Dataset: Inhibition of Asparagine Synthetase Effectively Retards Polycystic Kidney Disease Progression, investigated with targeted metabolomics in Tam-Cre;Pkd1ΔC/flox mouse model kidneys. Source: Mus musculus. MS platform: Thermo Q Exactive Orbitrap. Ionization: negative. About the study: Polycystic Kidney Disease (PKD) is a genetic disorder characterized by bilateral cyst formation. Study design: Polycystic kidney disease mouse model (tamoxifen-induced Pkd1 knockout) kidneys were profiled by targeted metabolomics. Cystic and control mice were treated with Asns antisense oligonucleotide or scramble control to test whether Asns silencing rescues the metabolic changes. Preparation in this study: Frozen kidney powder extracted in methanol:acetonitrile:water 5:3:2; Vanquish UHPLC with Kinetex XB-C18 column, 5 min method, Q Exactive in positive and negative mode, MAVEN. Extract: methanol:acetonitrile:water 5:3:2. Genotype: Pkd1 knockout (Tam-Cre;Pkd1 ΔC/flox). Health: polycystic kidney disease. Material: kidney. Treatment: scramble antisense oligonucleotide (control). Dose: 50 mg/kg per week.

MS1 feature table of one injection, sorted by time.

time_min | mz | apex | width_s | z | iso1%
1.86 | 293.179 | 1.3e5 | 3 | - | -
1.86 | 416.980 | 1.0e5 | 3 | - | -
1.86 | 321.211 | 8.8e4 | 2 | - | -
1.86 | 283.119 | 8.3e4 | 7 | - | -
1.87 | 300.098 | 5.8e5 | 6 | 1 | 25
1.87 | 89.024 | 3.4e5 | 21 | - | -
1.87 | 340.002 | 2.1e5 | 5 | - | -
1.87 | 115.040 | 1.7e5 | 25 | - | -
1.87 | 259.155 | 8.8e4 | 7 | - | -
1.87 | 321.081 | 8.4e4 | 5 | - | -
1.87 | 242.074 | 8.0e4 | 6 | - | -
1.87 | 201.906 | 7.5e4 | 4 | - | -
1.87 | 539.250 | 7.4e4 | 1 | - | -
1.87 | 112.986 | 6.6e5 | 6 | - | -
1.87 | 443.141 | 6.4e5 | 5 | 1 | 20
1.87 | 327.164 | 1.5e5 | 2 | 1 | 25
1.87 | 307.065 | 1.3e5 | 5 | - | -
1.87 | 333.156 | 1.1e5 | 4 | - | -
1.87 | 315.137 | 1.1e5 | 1 | - | -
1.87 | 341.000 | 9.9e4 | 4 | - | -
1.87 | 357.014 | 8.4e4 | 5 | - | -
1.87 | 161.936 | 7.3e4 | 7 | - | -
1.87 | 553.266 | 7.3e4 | 2 | - | -
1.87 | 281.122 | 7.2e4 | 2 | - | -
1.87 | 337.009 | 7.1e4 | 4 | - | -
1.88 | 412.966 | 3.2e5 | 1 | - | -
1.88 | 237.117 | 1.7e5 | 1 | - | -
1.88 | 326.122 | 1.1e5 | 2 | - | -
1.88 | 553.338 | 8.1e4 | 1 | - | -
1.88 | 267.160 | 7.4e4 | 4 | - | -
1.88 | 256.846 | 6.9e4 | 4 | - | -
1.88 | 222.067 | 6.7e4 | 5 | - | -
1.88 | 591.354 | 2.0e5 | 1 | 1 | 41
1.88 | 392.211 | 8.8e4 | 2 | - | -
1.88 | 141.017 | 8.1e5 | 9 | - | -
1.88 | 146.025 | 4.4e5 | 2 | - | -
1.88 | 121.030 | 3.9e5 | 4 | 1 | 10
1.88 | 305.033 | 2.2e5 | 6 | - | -
1.88 | 129.092 | 1.5e5 | 3 | - | -
1.88 | 113.061 | 8.8e4 | 10 | - | -
1.88 | 353.179 | 7.2e4 | 2 | - | -
1.89 | 293.143 | 4.5e5 | 1 | - | -
1.89 | 295.137 | 3.7e5 | 2 | 1 | 16
1.89 | 515.680 | 2.1e5 | 2 | - | -
1.89 | 495.260 | 7.5e4 | 1 | - | -
1.89 | 160.936 | 5.0e5 | 9 | - | -
1.89 | 135.045 | 1.6e5 | 3 | - | -
1.89 | 470.261 | 6.7e4 | 4 | - | -
1.89 | 321.156 | 6.6e4 | 3 | - | -
1.90 | 243.160 | 8.3e5 | 1 | 1 | 17
1.90 | 201.113 | 2.3e5 | 2 | - | -
1.90 | 341.179 | 1.6e5 | 2 | - | -
1.90 | 419.151 | 1.3e5 | 4 | - | -
1.90 | 304.213 | 1.3e5 | 1 | - | -
1.90 | 359.171 | 1.2e5 | 5 | - | -
1.90 | 343.158 | 1.2e5 | 2 | - | -
1.90 | 573.292 | 1.2e5 | 1 | - | -
1.90 | 205.107 | 1.1e5 | 5 | - | -
1.90 | 261.026 | 1.1e5 | 5 | - | -
1.90 | 315.145 | 1.1e5 | 7 | - | -
1.90 | 99.045 | 9.6e4 | 8 | - | -
1.90 | 335.171 | 7.1e4 | 2 | - | -
1.90 | 421.148 | 6.9e4 | 4 | - | -
1.90 | 251.113 | 6.9e4 | 5 | - | -
1.90 | 315.181 | 7.5e5 | 2 | 1 | 18
1.90 | 161.100 | 5.4e5 | 8 | 1 | 11
1.90 | 436.283 | 4.6e5 | 4 | 1 | 19
1.90 | 283.137 | 3.0e5 | 1 | - | -
1.90 | 482.261 | 2.7e5 | 1 | - | -
1.90 | 106.041 | 2.3e5 | 2 | - | -
1.90 | 201.150 | 2.2e5 | 4 | - | -
1.90 | 253.144 | 1.8e5 | 1 | - | -
1.90 | 342.101 | 1.7e5 | 1 | - | -
1.90 | 310.164 | 1.7e5 | 1 | - | -
1.90 | 403.234 | 1.4e5 | 2 | - | -
1.90 | 290.197 | 1.2e5 | 1 | - | -
1.90 | 356.190 | 1.1e5 | 1 | - | -
1.90 | 504.309 | 1.0e5 | 2 | - | -
1.90 | 418.227 | 1.0e5 | 2 | - | -
1.90 | 632.318 | 1.0e5 | 2 | - | -
1.90 | 249.023 | 9.5e4 | 2 | - | -
1.90 | 554.302 | 8.6e4 | 2 | - | -
1.90 | 286.202 | 8.1e4 | 1 | - | -
1.90 | 225.150 | 8.0e4 | 2 | - | -
1.90 | 580.326 | 7.9e4 | 2 | - | -
1.90 | 646.334 | 7.3e4 | 2 | - | -
1.90 | 371.171 | 6.9e4 | 10 | - | -
1.90 | 144.923 | 6.8e4 | 17 | - | -
1.90 | 327.145 | 6.8e4 | 4 | - | -
1.91 | 182.989 | 2.4e5 | 3 | - | -
1.91 | 636.261 | 1.2e5 | 2 | 1 | 44
1.91 | 278.153 | 7.5e4 | 1 | - | -
1.91 | 246.153 | 3.2e5 | 2 | - | -
1.91 | 534.984 | 2.7e5 | 1 | - | -
1.91 | 506.989 | 1.6e5 | 1 | - | -
1.91 | 520.368 | 1.5e5 | 1 | - | -
1.91 | 313.114 | 1.4e5 | 7 | - | -
1.91 | 225.062 | 1.3e5 | 1 | - | -
1.91 | 329.233 | 1.2e5 | 2 | - | -
1.91 | 357.174 | 7.1e4 | 2 | - | -
1.91 | 159.066 | 7.0e4 | 16 | - | -
1.92 | 80.917 | 4.9e5 | 16 | - | -
1.92 | 165.041 | 4.1e5 | 2 | - | -
1.92 | 345.172 | 2.9e5 | 2 | - | -
1.92 | 661.366 | 1.9e5 | 2 | 1 | 38
1.92 | 278.184 | 1.9e5 | 2 | - | -
1.92 | 159.939 | 1.4e5 | 10 | - | -
1.92 | 69.296 | 1.0e5 | 2 | - | -
1.92 | 301.129 | 9.1e4 | 5 | - | -
1.92 | 352.202 | 8.5e4 | 4 | - | -
1.92 | 309.171 | 8.2e4 | 1 | - | -
1.92 | 355.195 | 7.6e4 | 4 | - | -
1.92 | 289.184 | 5.0e5 | 2 | 1 | 17
1.92 | 309.153 | 4.6e5 | 2 | 1 | 17
1.92 | 253.051 | 2.7e5 | 1 | - | -
1.92 | 555.376 | 1.3e5 | 1 | - | -
1.92 | 238.098 | 8.5e4 | 9 | - | -
1.92 | 685.457 | 7.1e4 | 1 | - | -
1.93 | 263.165 | 5.7e5 | 1 | 1 | 19
1.93 | 377.109 | 4.1e5 | 2 | - | -
1.93 | 216.854 | 2.5e5 | 5 | - | -
1.93 | 307.159 | 2.2e5 | 1 | - | -
1.93 | 106.041 | 2.1e5 | 4 | - | -
1.93 | 643.289 | 2.1e5 | 1 | 1 | 52
1.93 | 365.140 | 1.4e5 | 1 | - | -
1.93 | 254.176 | 8.5e4 | 2 | - | -
1.93 | 223.028 | 7.7e4 | 2 | - | -
1.93 | 223.128 | 7.0e4 | 3 | - | -
1.93 | 526.315 | 6.7e4 | 2 | - | -
1.93 | 595.289 | 4.4e5 | 2 | 1 | 32
1.93 | 359.066 | 4.1e5 | 8 | 1 | 19
1.93 | 365.073 | 3.9e5 | 1 | - | -
1.93 | 266.148 | 3.6e5 | 1 | - | -
1.93 | 544.268 | 3.0e5 | 2 | 1 | 37
1.93 | 79.957 | 2.9e5 | 4 | - | -
1.93 | 526.351 | 2.5e5 | 4 | 1 | 27
1.93 | 479.302 | 2.2e5 | 1 | - | -
1.93 | 397.078 | 2.2e5 | 1 | - | -
1.93 | 333.135 | 2.1e5 | 1 | - | -
1.93 | 244.138 | 2.1e5 | 3 | - | -
1.93 | 649.330 | 2.0e5 | 1 | - | -
1.93 | 68.810 | 1.6e5 | 1 | - | -
1.93 | 575.345 | 1.5e5 | 1 | - | -
1.93 | 467.301 | 1.3e5 | 1 | - | -
1.93 | 74.288 | 8.9e4 | 1 | - | -
1.93 | 217.854 | 8.7e4 | 4 | - | -
1.93 | 79.958 | 8.3e4 | 3 | - | -
1.93 | 371.084 | 7.3e4 | 5 | - | -
1.93 | 489.147 | 6.6e4 | 2 | - | -
1.93 | 283.104 | 6.1e5 | 8 | 1 | 11
1.93 | 249.150 | 5.3e5 | 1 | - | -
1.93 | 78.919 | 4.6e5 | 6 | - | -
1.93 | 540.367 | 3.1e5 | 3 | 1 | 35
1.93 | 208.105 | 1.8e5 | 9 | - | -
1.93 | 604.362 | 1.7e5 | 1 | - | -
1.93 | 253.093 | 1.4e5 | 6 | - | -
1.93 | 590.346 | 1.3e5 | 2 | - | -
1.93 | 239.093 | 9.7e4 | 4 | - | -
1.94 | 237.098 | 7.6e5 | 9 | - | -
1.94 | 243.160 | 5.5e5 | 2 | 1 | 18
1.94 | 275.169 | 5.2e5 | 2 | 1 | 15
1.94 | 664.420 | 5.2e5 | 3 | 1 | 34
1.94 | 587.307 | 4.1e5 | 1 | - | -
1.94 | 239.067 | 3.0e5 | 1 | - | -
1.94 | 144.046 | 2.8e5 | 2 | - | -
1.94 | 161.914 | 1.4e5 | 8 | - | -
1.94 | 321.210 | 1.3e5 | 1 | - | -
1.94 | 444.243 | 1.3e5 | 2 | - | -
1.94 | 169.087 | 1.3e5 | 6 | - | -
1.94 | 622.372 | 1.0e5 | 4 | - | -
1.94 | 270.208 | 9.7e4 | 2 | - | -
1.94 | 331.192 | 7.2e4 | 1 | - | -
1.94 | 582.378 | 8.3e5 | 3 | 1 | 30
1.94 | 568.362 | 6.4e5 | 3 | 1 | 32
1.94 | 391.125 | 5.6e5 | 2 | 1 | 15
1.94 | 323.169 | 4.9e5 | 2 | 1 | 25
1.94 | 321.174 | 4.7e5 | 1 | - | -
1.94 | 675.382 | 2.9e5 | 2 | 1 | 46
1.94 | 303.200 | 2.8e5 | 2 | - | -
1.94 | 359.187 | 2.5e5 | 2 | - | -
1.94 | 583.407 | 1.4e5 | 1 | - | -
1.94 | 295.086 | 1.3e5 | 9 | - | -
1.94 | 72.800 | 1.0e5 | 2 | - | -
1.94 | 323.154 | 8.7e4 | 1 | - | -
1.94 | 284.103 | 8.6e4 | 5 | - | -
1.94 | 621.495 | 8.6e4 | 1 | - | -
1.94 | 529.305 | 8.0e4 | 1 | - | -
1.95 | 253.145 | 6.7e5 | 2 | 1 | 16
1.95 | 571.289 | 6.7e5 | 2 | 1 | 27
1.95 | 603.376 | 2.2e5 | 1 | - | -
1.95 | 209.155 | 1.7e5 | 1 | - | -
1.95 | 100.934 | 1.4e5 | 20 | - | -
1.95 | 155.071 | 1.2e5 | 8 | - | -
1.95 | 699.472 | 7.0e4 | 1 | - | -
1.95 | 279.164 | 7.4e5 | 2 | 1 | 13
1.95 | 411.094 | 5.4e5 | 1 | - | -
1.95 | 555.273 | 4.9e5 | 1 | 1 | 38
1.95 | 417.228 | 4.9e5 | 1 | 1 | 32
1.95 | 379.156 | 2.9e5 | 2 | - | -
1.95 | 507.273 | 2.6e5 | 1 | - | -
1.95 | 531.273 | 2.2e5 | 2 | - | -
1.95 | 623.345 | 2.1e5 | 1 | - | -
1.95 | 77.792 | 1.7e5 | 1 | - | -
1.95 | 552.273 | 1.2e5 | 1 | - | -
1.95 | 621.305 | 1.1e5 | 1 | - | -
1.95 | 267.160 | 1.1e5 | 3 | - | -
1.95 | 209.103 | 1.1e5 | 9 | - | -
1.95 | 695.350 | 1.0e5 | 2 | - | -
1.95 | 409.099 | 6.9e4 | 1 | - | -
1.96 | 80.917 | 5.4e5 | 8 | - | -
1.96 | 528.273 | 2.6e5 | 1 | - | -
1.96 | 183.013 | 1.8e5 | 4 | - | -
1.96 | 496.268 | 1.5e5 | 1 | - | -
1.96 | 401.218 | 1.3e5 | 4 | - | -
1.96 | 287.186 | 1.2e5 | 2 | - | -
1.96 | 462.299 | 4.8e5 | 3 | 1 | 29
1.96 | 386.237 | 3.6e5 | 1 | - | -
1.96 | 597.305 | 3.6e5 | 1 | 1 | 28
1.96 | 434.237 | 3.1e5 | 2 | 1 | 40
1.96 | 410.237 | 2.8e5 | 1 | - | -
1.96 | 522.284 | 1.5e5 | 2 | - | -
1.96 | 373.203 | 9.8e4 | 3 | - | -
1.96 | 405.213 | 7.5e4 | 2 | - | -
1.96 | 853.579 | 7.0e4 | 2 | - | -
1.96 | 399.202 | 6.6e4 | 4 | - | -
1.97 | 689.398 | 1.2e5 | 2 | - | -
1.97 | 332.174 | 1.0e5 | 4 | 2 | 55
1.97 | 341.179 | 9.9e4 | 2 | - | -
1.97 | 617.392 | 9.5e4 | 1 | - | -
1.97 | 457.236 | 7.1e4 | 1 | - | -
1.97 | 601.323 | 7.9e5 | 1 | 1 | 32
1.97 | 138.020 | 4.1e5 | 2 | - | -
1.97 | 129.092 | 4.0e5 | 4 | - | -
1.97 | 337.185 | 2.9e5 | 2 | - | -
1.97 | 208.109 | 2.7e5 | 10 | - | -
1.97 | 329.176 | 2.0e5 | 1 | - | -
1.97 | 256.192 | 1.6e5 | 1 | - | -
1.97 | 434.258 | 1.3e5 | 2 | - | -
1.97 | 317.216 | 1.0e5 | 2 | - | -
1.97 | 366.217 | 9.3e4 | 2 | - | -
1.97 | 223.118 | 4.8e5 | 9 | - | -
1.97 | 329.197 | 2.8e5 | 2 | - | -
1.97 | 393.172 | 2.6e5 | 2 | 1 | 24
1.97 | 405.141 | 2.2e5 | 2 | - | -
1.97 | 651.376 | 2.0e5 | 1 | - | -
1.97 | 255.160 | 1.7e5 | 3 | - | -
1.97 | 641.091 | 1.1e5 | 4 | - | -
1.97 | 557.288 | 1.1e5 | 1 | - | -
1.97 | 733.457 | 9.0e4 | 1 | - | -
1.97 | 631.407 | 8.9e4 | 1 | - | -
1.97 | 355.176 | 7.5e4 | 4 | - | -
1.98 | 425.110 | 4.0e5 | 2 | - | -
1.98 | 556.268 | 3.2e5 | 1 | - | -
1.98 | 362.237 | 2.6e5 | 1 | - | -
1.98 | 81.296 | 1.8e5 | 1 | - | -
1.98 | 374.201 | 1.7e5 | 1 | - | -
1.98 | 467.301 | 1.2e5 | 1 | - | -
1.98 | 709.366 | 9.4e4 | 1 | - | -
1.98 | 483.273 | 9.2e4 | 1 | - | -
1.98 | 150.002 | 4.9e5 | 2 | - | -
1.98 | 366.221 | 3.1e5 | 5 | - | -
1.98 | 323.190 | 2.2e5 | 1 | - | -
1.98 | 878.592 | 2.1e5 | 18 | - | -
1.98 | 893.611 | 1.6e5 | 22 | - | -
1.98 | 329.233 | 1.2e5 | 3 | - | -
1.98 | 311.186 | 1.0e5 | 2 | - | -
1.98 | 430.181 | 8.6e4 | 4 | - | -
1.99 | 485.279 | 4.9e5 | 1 | - | -
1.99 | 713.352 | 3.1e5 | 1 | 1 | 42
1.99 | 277.145 | 2.9e5 | 1 | - | -
1.99 | 855.595 | 2.8e5 | 19 | - | -
1.99 | 509.288 | 2.7e5 | 1 | 1 | 23
1.99 | 303.200 | 2.6e5 | 2 | - | -
1.99 | 851.564 | 1.9e5 | 10 | - | -
1.99 | 313.145 | 1.4e5 | 1 | - | -
1.99 | 748.569 | 1.1e5 | 8 | - | -
1.99 | 436.253 | 1.0e5 | 2 | - | -
1.99 | 809.517 | 9.5e4 | 13 | - | -
1.99 | 415.197 | 9.3e4 | 3 | - | -
1.99 | 272.169 | 9.1e4 | 1 | - | -
1.99 | 269.212 | 8.0e4 | 4 | - | -
1.99 | 349.205 | 7.3e4 | 1 | - | -
1.99 | 343.071 | 6.8e4 | 3 | - | -
1.99 | 238.102 | 6.6e4 | 9 | - | -
1.99 | 845.611 | 4.4e5 | 19 | 1 | 33
1.99 | 388.253 | 3.3e5 | 1 | - | -
1.99 | 307.191 | 3.2e5 | 1 | 1 | 25
1.99 | 409.236 | 2.7e5 | 2 | - | -
1.99 | 761.581 | 2.3e5 | 12 | 1 | 63
1.99 | 529.305 | 2.0e5 | 1 | - | -
1.99 | 177.092 | 1.7e5 | 2 | - | -
1.99 | 400.216 | 1.3e5 | 1 | - | -
1.99 | 237.150 | 1.3e5 | 1 | - | -
1.99 | 407.187 | 1.1e5 | 3 | - | -
1.99 | 445.296 | 1.0e5 | 1 | - | -
1.99 | 258.153 | 1.0e5 | 4 | - | -
1.99 | 559.304 | 9.0e4 | 1 | - | -
2.00 | 215.165 | 7.2e5 | 2 | 1 | 15
2.00 | 831.595 | 3.6e5 | 15 | - | -
2.00 | 638.331 | 2.3e5 | 2 | - | -
2.00 | 299.186 | 1.7e5 | 2 | - | -
2.00 | 205.160 | 1.4e5 | 1 | - | -
2.00 | 653.302 | 1.2e5 | 2 | - | -
2.00 | 375.257 | 1.2e5 | 2 | - | -
2.00 | 215.129 | 1.2e5 | 2 | - | -
2.00 | 415.225 | 1.0e5 | 1 | - | -
2.00 | 351.217 | 6.0e5 | 1 | 1 | 18
2.00 | 78.919 | 5.5e5 | 8 | - | -
2.00 | 415.234 | 1.9e5 | 2 | - | -
2.00 | 573.329 | 1.7e5 | 2 | - | -
2.00 | 367.231 | 1.7e5 | 2 | - | -
2.00 | 66.591 | 1.7e5 | 1 | - | -
2.00 | 439.125 | 1.5e5 | 2 | - | -
2.00 | 612.261 | 1.4e5 | 2 | 1 | 55
2.00 | 403.196 | 1.2e5 | 2 | - | -
2.00 | 770.513 | 1.0e5 | 6 | - | -
2.00 | 117.020 | 7.5e4 | 5 | - | -
2.01 | 448.274 | 8.1e5 | 2 | 1 | 31
2.01 | 868.607 | 6.3e5 | 22 | - | -
2.01 | 854.592 | 4.6e5 | 20 | - | -
2.01 | 199.134 | 4.5e5 | 2 | 1 | 14
2.01 | 395.244 | 3.8e5 | 2 | 1 | 26
2.01 | 439.270 | 3.8e5 | 2 | - | -
2.01 | 834.529 | 3.5e5 | 12 | - | -
2.01 | 461.249 | 2.8e5 | 2 | 2 | 42
2.01 | 604.362 | 2.8e5 | 2 | 1 | 38
2.01 | 590.347 | 1.9e5 | 1 | - | -
2.01 | 571.349 | 1.6e5 | 1 | - | -
2.01 | 852.576 | 1.5e5 | 7 | - | -
2.01 | 223.125 | 1.1e5 | 9 | - | -
2.01 | 566.383 | 1.0e5 | 2 | - | -
2.01 | 530.302 | 8.5e4 | 2 | - | -
2.01 | 483.296 | 2.7e5 | 1 | - | -
2.01 | 481.295 | 2.1e5 | 1 | - | -
2.01 | 527.323 | 2.1e5 | 1 | 1 | 32
2.01 | 152.035 | 1.6e5 | 3 | - | -
2.01 | 561.814 | 1.2e5 | 1 | - | -
2.01 | 211.134 | 9.3e4 | 4 | - | -
2.01 | 615.375 | 9.0e4 | 1 | - | -
2.01 | 375.277 | 8.0e4 | 2 | - | -
2.02 | 842.592 | 5.4e5 | 17 | 1 | 59
2.02 | 257.176 | 4.4e5 | 1 | 1 | 14
2.02 | 389.197 | 4.3e5 | 2 | 1 | 26
2.02 | 403.213 | 4.1e5 | 2 | 1 | 21
2.02 | 165.056 | 3.3e5 | 1 | - | -
2.02 | 729.383 | 2.3e5 | 1 | 1 | 29
2.02 | 403.140 | 2.2e5 | 1 | - | -
2.02 | 753.383 | 2.2e5 | 1 | - | -
2.02 | 407.280 | 2.2e5 | 1 | - | -
2.02 | 870.617 | 1.5e5 | 20 | - | -
2.02 | 371.226 | 8.3e4 | 14 | - | -
2.02 | 241.108 | 7.1e4 | 3 | - | -
2.02 | 426.232 | 6.9e4 | 1 | - | -
2.02 | 417.211 | 5.3e5 | 1 | 1 | 27
2.02 | 353.215 | 3.6e5 | 3 | 1 | 24
2.02 | 417.156 | 3.2e5 | 2 | - | -
2.02 | 892.607 | 3.0e5 | 17 | - | -
2.02 | 462.257 | 2.9e5 | 2 | 2 | 53
2.02 | 903.463 | 2.8e5 | 1 | 2 | 92
2.02 | 911.460 | 2.3e5 | 1 | 2 | 76
2.02 | 253.144 | 2.0e5 | 2 | - | -
2.02 | 482.254 | 1.3e5 | 8 | - | -
2.02 | 89.174 | 9.4e4 | 10 | - | -
2.02 | 389.237 | 8.2e4 | 9 | - | -
2.02 | 832.513 | 7.5e4 | 5 | - | -
2.02 | 146.035 | 6.7e4 | 2 | - | -
2.02 | 391.226 | 6.5e5 | 1 | 1 | 18
2.02 | 828.576 | 4.7e5 | 10 | 1 | 44
2.02 | 850.560 | 3.5e5 | 14 | - | -
2.02 | 90.731 | 1.3e5 | 13 | - | -
2.02 | 232.098 | 1.2e5 | 1 | - | -
2.02 | 678.362 | 1.0e5 | 2 | - | -
2.02 | 281.176 | 1.0e5 | 3 | - | -
2.02 | 819.552 | 6.8e4 | 8 | - | -
2.03 | 830.592 | 7.1e5 | 14 | - | -
2.03 | 425.258 | 6.9e5 | 1 | 1 | 25
2.03 | 864.576 | 5.2e5 | 16 | 1 | 57
2.03 | 390.268 | 2.9e5 | 1 | 1 | 22
2.03 | 697.357 | 2.1e5 | 1 | - | -
2.03 | 808.514 | 2.0e5 | 9 | - | -
2.03 | 747.566 | 1.8e5 | 10 | - | -
2.03 | 856.603 | 9.8e4 | 12 | - | -
2.03 | 305.082 | 8.3e4 | 1 | - | -
2.03 | 270.207 | 7.1e5 | 1 | 1 | 15
2.03 | 469.283 | 4.0e5 | 2 | 1 | 25
2.03 | 351.221 | 1.9e5 | 1 | - | -
2.03 | 291.160 | 1.5e5 | 2 | - | -
2.03 | 596.393 | 1.2e5 | 4 | - | -
2.03 | 432.279 | 1.0e5 | 1 | - | -
2.03 | 475.265 | 9.2e4 | 1 | - | -
2.03 | 285.171 | 8.7e4 | 6 | - | -
2.03 | 445.138 | 7.7e4 | 11 | - | -
2.03 | 435.241 | 6.8e4 | 5 | - | -
2.03 | 311.186 | 6.7e4 | 2 | - | -
2.04 | 309.171 | 6.9e5 | 2 | 1 | 22
2.04 | 513.310 | 2.1e5 | 1 | - | -
2.04 | 622.336 | 1.6e5 | 2 | 1 | 47
2.04 | 874.491 | 1.4e5 | 6 | - | -
2.04 | 784.505 | 8.5e4 | 14 | - | -
2.04 | 608.320 | 7.2e4 | 2 | - | -
